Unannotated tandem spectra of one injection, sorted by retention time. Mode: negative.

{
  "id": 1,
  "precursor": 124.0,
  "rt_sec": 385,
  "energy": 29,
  "Mz": [123.8, 105.9, 105.0, 103.9, 92.7, 91.7, 90.8, 79.6, 61.8, 59.8],
  "y": [40, 3, 24, 11, 3, 4, 4, 98, 100, 6]
}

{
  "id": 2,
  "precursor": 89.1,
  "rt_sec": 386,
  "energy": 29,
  "Mz": [88.8, 87.8],
  "y": [100, 11]
}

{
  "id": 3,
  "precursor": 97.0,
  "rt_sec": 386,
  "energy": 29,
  "Mz": [96.7, 52.7],
  "y": [100, 2]
}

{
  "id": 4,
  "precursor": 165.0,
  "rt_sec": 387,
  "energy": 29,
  "Mz": [165.1, 148.7, 146.9, 136.9, 136.0, 132.9, 120.9, 102.9, 101.8, 100.9, 92.9, 86.9, 74.8, 73.9],
  "y": [41, 71, 50, 100, 42, 34, 48, 19, 81, 21, 23, 21, 28, 33]
}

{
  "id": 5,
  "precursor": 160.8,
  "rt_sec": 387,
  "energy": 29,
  "Mz": [160.9, 143.0, 132.8, 130.8, 130.2, 116.7, 114.7, 112.9, 100.9, 96.8, 88.8, 82.8, 72.8, 58.7],
  "y": [25, 12, 35, 42, 7, 100, 12, 16, 29, 16, 14, 7, 18, 9]
}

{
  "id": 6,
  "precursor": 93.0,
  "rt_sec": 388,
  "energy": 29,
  "Mz": [92.7, 90.8, 73.9],
  "y": [100, 1, 1]
}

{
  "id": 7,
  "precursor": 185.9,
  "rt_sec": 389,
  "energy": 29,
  "Mz": [168.0, 167.0, 165.9, 154.8, 148.0, 147.0, 145.9, 141.0, 125.0, 123.9, 122.9, 115.9, 92.7, 91.7],
  "y": [49, 100, 47, 20, 35, 45, 22, 29, 31, 39, 20, 14, 22, 15]
}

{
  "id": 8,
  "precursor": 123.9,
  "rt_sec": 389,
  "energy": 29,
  "Mz": [123.7, 105.7, 104.8, 103.8, 92.8, 91.8, 90.7, 79.7, 79.1, 78.5, 77.7, 61.6, 59.8],
  "y": [41, 3, 26, 8, 3, 4, 2, 62, 12, 2, 3, 100, 4]
}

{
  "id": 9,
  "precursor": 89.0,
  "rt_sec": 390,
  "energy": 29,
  "Mz": [88.8, 87.9],
  "y": [100, 13]
}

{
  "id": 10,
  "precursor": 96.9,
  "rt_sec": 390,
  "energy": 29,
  "Mz": [96.7, 52.6],
  "y": [100, 3]
}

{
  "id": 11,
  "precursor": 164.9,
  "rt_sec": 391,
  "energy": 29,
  "Mz": [164.9, 148.9, 147.0, 136.9, 136.0, 133.0, 120.7, 102.7, 101.8, 100.8, 99.8, 92.9, 74.7, 73.8],
  "y": [34, 58, 40, 88, 38, 35, 28, 26, 100, 16, 13, 20, 17, 23]
}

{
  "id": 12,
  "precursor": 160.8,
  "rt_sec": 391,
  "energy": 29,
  "Mz": [161.0, 142.9, 132.9, 132.2, 130.9, 130.2, 116.8, 116.1, 112.8, 100.9, 98.7, 96.7, 88.7, 72.7],
  "y": [22, 14, 27, 6, 37, 8, 100, 8, 10, 45, 6, 9, 10, 13]
}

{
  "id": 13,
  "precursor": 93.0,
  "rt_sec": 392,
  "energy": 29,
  "Mz": [92.7, 72.9, 62.0],
  "y": [100, 1, 1]
}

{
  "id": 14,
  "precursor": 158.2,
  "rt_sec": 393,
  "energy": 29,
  "Mz": [158.0, 141.0, 138.8, 129.0, 126.8, 114.8, 112.8, 111.8],
  "y": [100, 1, 2, 1, 1, 1, 2, 1]
}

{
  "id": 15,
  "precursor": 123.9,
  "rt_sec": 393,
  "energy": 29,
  "Mz": [123.8, 105.8, 104.9, 103.9, 92.8, 92.0, 79.6, 61.6, 59.8],
  "y": [30, 3, 18, 9, 2, 5, 74, 100, 2]
}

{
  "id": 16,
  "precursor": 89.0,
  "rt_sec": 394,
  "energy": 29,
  "Mz": [88.8, 87.8],
  "y": [100, 12]
}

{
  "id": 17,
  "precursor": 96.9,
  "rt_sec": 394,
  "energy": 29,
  "Mz": [96.7, 52.7],
  "y": [100, 2]
}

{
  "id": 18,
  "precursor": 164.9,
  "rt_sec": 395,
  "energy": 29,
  "Mz": [164.9, 148.9, 146.8, 136.9, 135.9, 132.9, 131.9, 120.9, 101.8, 101.0, 74.9, 73.9, 73.3, 60.8],
  "y": [35, 63, 31, 91, 22, 24, 19, 38, 100, 30, 21, 22, 12, 13]
}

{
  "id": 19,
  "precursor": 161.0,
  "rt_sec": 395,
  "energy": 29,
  "Mz": [160.9, 142.9, 132.9, 132.2, 130.9, 116.7, 114.7, 112.8, 100.8, 96.8, 88.8, 80.8, 72.6, 58.7],
  "y": [24, 13, 26, 7, 54, 100, 8, 19, 62, 8, 16, 7, 15, 6]
}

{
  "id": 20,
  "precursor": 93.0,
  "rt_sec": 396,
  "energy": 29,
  "Mz": [92.8, 90.9],
  "y": [100, 1]
}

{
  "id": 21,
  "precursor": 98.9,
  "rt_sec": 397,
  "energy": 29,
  "Mz": [98.7, 54.7],
  "y": [100, 3]
}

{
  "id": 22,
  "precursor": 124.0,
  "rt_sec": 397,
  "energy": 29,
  "Mz": [123.8, 105.7, 104.7, 103.6, 92.9, 91.7, 90.7, 79.6, 78.1, 61.6, 59.7],
  "y": [28, 4, 13, 5, 2, 4, 2, 85, 2, 100, 2]
}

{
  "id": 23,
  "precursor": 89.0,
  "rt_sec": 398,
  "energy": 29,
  "Mz": [88.7, 76.0, 70.9],
  "y": [100, 1, 1]
}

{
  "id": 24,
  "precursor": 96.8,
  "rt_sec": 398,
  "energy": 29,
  "Mz": [96.7, 54.0, 52.7],
  "y": [100, 1, 2]
}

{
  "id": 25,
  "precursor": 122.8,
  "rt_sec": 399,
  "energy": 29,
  "Mz": [122.8, 104.9, 103.8, 102.6, 93.4, 87.0, 79.9, 77.8, 59.7],
  "y": [100, 9, 4, 2, 2, 1, 2, 3, 5]
}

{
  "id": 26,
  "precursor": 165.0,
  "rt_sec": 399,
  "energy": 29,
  "Mz": [165.0, 149.0, 146.9, 136.9, 135.9, 134.0, 132.9, 131.9, 120.7, 102.9, 101.9, 100.8, 74.8, 73.9],
  "y": [36, 44, 30, 78, 28, 11, 20, 20, 33, 27, 100, 16, 23, 22]
}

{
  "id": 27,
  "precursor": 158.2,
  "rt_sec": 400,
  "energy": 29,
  "Mz": [158.1, 139.0, 129.0, 114.0, 112.9, 111.9, 97.0],
  "y": [100, 1, 1, 1, 2, 1, 1]
}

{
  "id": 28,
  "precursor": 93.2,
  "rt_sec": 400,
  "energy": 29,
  "Mz": [92.8, 72.9],
  "y": [100, 1]
}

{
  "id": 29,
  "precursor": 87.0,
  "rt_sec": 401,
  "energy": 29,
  "Mz": [86.9, 85.9],
  "y": [100, 12]
}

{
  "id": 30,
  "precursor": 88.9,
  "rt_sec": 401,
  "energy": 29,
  "Mz": [88.8, 87.9],
  "y": [100, 13]
}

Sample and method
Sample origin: Nicotiana tabacum
Preparation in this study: Lyophilized leaf (6 mg) extracted in methanol with recovery standards on a MicroLab STAR system; split for LC and GC. LC-MS on Thermo LTQ in positive and negative ion modes.
Material: leaf
Method: LC-MS negative ion mode, Thermo LTQ
Strain: White Burley
Data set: M-CMV infected Nicotiana tabacum
Repository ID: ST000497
